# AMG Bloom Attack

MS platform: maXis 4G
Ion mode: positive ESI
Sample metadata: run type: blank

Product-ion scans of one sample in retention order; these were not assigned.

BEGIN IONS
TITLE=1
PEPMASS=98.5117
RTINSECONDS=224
96.010 100
95.009 9
90.948 6
88.897 2
88.022 14
87.029 4
87.004 55
END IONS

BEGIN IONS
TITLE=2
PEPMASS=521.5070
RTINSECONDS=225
516.500 28
507.502 77
498.487 31
454.216 17
451.995 19
451.491 100
446.884 14
442.478 24
395.487 22
377.034 15
348.234 15
316.997 17
209.970 14
131.050 14
END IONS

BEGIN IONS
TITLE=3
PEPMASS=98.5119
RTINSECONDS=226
96.107 13
96.009 100
95.060 9
95.012 24
90.945 9
87.004 24
END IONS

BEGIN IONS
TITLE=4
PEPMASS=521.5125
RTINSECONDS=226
519.005 24
508.007 16
507.537 20
507.494 100
501.251 16
498.487 29
463.490 18
451.488 91
433.481 16
404.990 21
396.000 23
395.483 41
332.932 16
310.944 18
END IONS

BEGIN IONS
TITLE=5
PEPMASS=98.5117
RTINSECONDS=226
96.131 6
96.009 100
95.010 9
90.948 12
88.024 8
87.057 6
87.003 20
END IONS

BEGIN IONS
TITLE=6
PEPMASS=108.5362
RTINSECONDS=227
105.014 9
104.002 5
98.009 6
97.026 5
96.009 100
95.978 5
95.010 13
88.105 6
88.006 5
87.004 78
86.029 5
79.021 7
END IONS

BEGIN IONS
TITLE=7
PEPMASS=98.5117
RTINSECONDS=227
97.008 11
96.009 100
95.010 19
87.004 36
END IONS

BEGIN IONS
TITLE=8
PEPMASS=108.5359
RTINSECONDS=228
105.014 35
104.017 5
100.022 4
97.025 2
96.009 100
95.012 9
91.055 3
88.022 4
87.004 64
86.003 5
81.036 6
77.995 5
END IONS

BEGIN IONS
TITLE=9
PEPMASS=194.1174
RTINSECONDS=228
194.119 100
173.049 14
171.082 9
171.060 9
167.104 8
151.940 7
144.971 8
142.976 7
142.057 13
136.018 7
135.045 34
111.971 6
111.043 8
74.932 8
END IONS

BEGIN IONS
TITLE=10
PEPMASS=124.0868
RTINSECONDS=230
124.088 100
120.981 11
115.012 9
110.058 13
110.036 6
108.042 9
106.077 10
102.970 9
102.947 9
101.944 5
94.011 9
88.025 14
79.005 12
END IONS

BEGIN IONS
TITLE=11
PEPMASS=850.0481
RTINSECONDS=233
850.044 8
809.004 25
807.999 100
676.973 5
675.976 10
655.978 7
563.964 9
543.966 11
431.929 5
339.931 9
248.925 5
245.940 14
227.935 5
183.953 5
END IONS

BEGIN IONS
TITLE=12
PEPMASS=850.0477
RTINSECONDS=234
809.042 6
808.994 14
808.000 100
693.990 8
675.979 14
597.440 7
563.978 7
543.961 8
451.955 7
319.944 5
317.938 7
245.934 11
228.907 8
227.928 8
END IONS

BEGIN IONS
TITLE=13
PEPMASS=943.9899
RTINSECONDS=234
943.988 100
894.483 8
869.920 8
813.364 7
642.901 7
491.741 8
473.012 7
450.947 7
372.150 7
370.348 6
334.938 8
327.113 9
201.026 7
153.076 7
END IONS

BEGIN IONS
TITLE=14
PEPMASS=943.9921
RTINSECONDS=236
943.985 100
898.169 13
625.147 13
624.917 10
590.779 9
568.736 10
481.782 11
304.892 11
233.025 9
203.056 13
201.122 10
111.077 10
86.097 9
80.946 10
END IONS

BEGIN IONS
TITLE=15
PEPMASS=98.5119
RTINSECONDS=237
96.009 100
95.005 10
88.020 16
88.006 8
87.004 83
81.015 8
END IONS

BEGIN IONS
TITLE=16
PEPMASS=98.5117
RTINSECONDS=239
97.009 14
96.010 100
95.008 10
87.005 10
END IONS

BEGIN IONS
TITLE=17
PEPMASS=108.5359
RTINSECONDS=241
107.013 6
105.014 13
103.019 6
97.915 4
97.032 10
96.009 100
95.972 5
95.028 4
95.012 15
94.076 5
94.016 6
87.117 5
87.002 44
86.014 9
END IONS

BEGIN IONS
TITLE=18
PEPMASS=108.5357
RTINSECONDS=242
105.011 18
102.032 3
99.014 7
98.010 6
96.009 100
95.012 19
88.022 5
87.004 36
86.006 20
81.034 5
77.984 7
END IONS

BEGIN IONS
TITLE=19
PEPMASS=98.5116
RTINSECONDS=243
96.010 87
95.012 21
87.004 100
78.998 10
END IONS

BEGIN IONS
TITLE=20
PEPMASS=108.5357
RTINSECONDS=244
106.036 5
106.019 6
105.012 33
104.012 5
99.014 4
98.014 10
97.014 6
96.009 100
95.013 17
93.021 5
92.050 4
87.004 45
86.007 9
85.006 5
END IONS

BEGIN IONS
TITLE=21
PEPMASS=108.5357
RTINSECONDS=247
107.013 6
106.015 7
105.014 33
104.015 11
97.033 7
96.109 8
96.009 100
95.986 6
95.009 5
94.014 6
87.004 36
86.006 15
78.001 9
77.001 7
END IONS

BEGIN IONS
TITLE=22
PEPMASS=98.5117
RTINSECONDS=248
96.009 100
95.012 7
87.005 19
78.000 8
END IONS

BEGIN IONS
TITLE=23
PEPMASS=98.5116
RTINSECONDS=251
97.011 17
96.009 100
95.010 25
90.952 6
88.023 10
88.003 10
87.121 8
87.064 10
87.004 31
86.014 9
86.004 7
END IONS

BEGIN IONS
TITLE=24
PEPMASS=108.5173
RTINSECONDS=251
107.009 7
106.033 5
106.012 6
105.088 3
105.015 24
104.023 7
96.109 6
96.046 4
96.008 100
95.011 12
94.012 7
88.028 7
87.003 91
81.044 5
END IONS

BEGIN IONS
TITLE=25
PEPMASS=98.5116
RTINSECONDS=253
97.007 4
96.009 100
95.971 10
95.875 10
95.011 21
87.002 30
END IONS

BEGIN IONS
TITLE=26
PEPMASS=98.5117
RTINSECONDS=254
97.002 9
96.009 100
95.008 8
89.939 7
87.003 52
END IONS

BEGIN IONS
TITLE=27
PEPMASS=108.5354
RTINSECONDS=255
106.015 5
105.015 17
104.016 11
97.030 4
96.009 100
95.986 4
89.050 7
87.033 5
87.004 39
86.007 10
77.998 8
END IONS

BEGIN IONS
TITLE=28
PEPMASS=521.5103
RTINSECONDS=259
519.004 23
516.504 22
507.987 40
507.496 100
498.485 22
454.941 18
453.484 15
451.980 23
451.492 96
442.484 19
404.490 21
397.480 21
395.480 28
277.049 15
END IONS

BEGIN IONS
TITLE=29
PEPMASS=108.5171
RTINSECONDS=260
105.013 30
104.982 7
104.018 7
97.029 11
96.059 3
96.009 100
95.009 31
90.000 6
88.024 6
87.004 74
86.978 5
86.007 8
81.031 3
80.048 6
END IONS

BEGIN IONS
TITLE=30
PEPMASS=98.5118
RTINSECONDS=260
97.008 23
96.009 100
95.012 15
87.005 21
78.000 5
END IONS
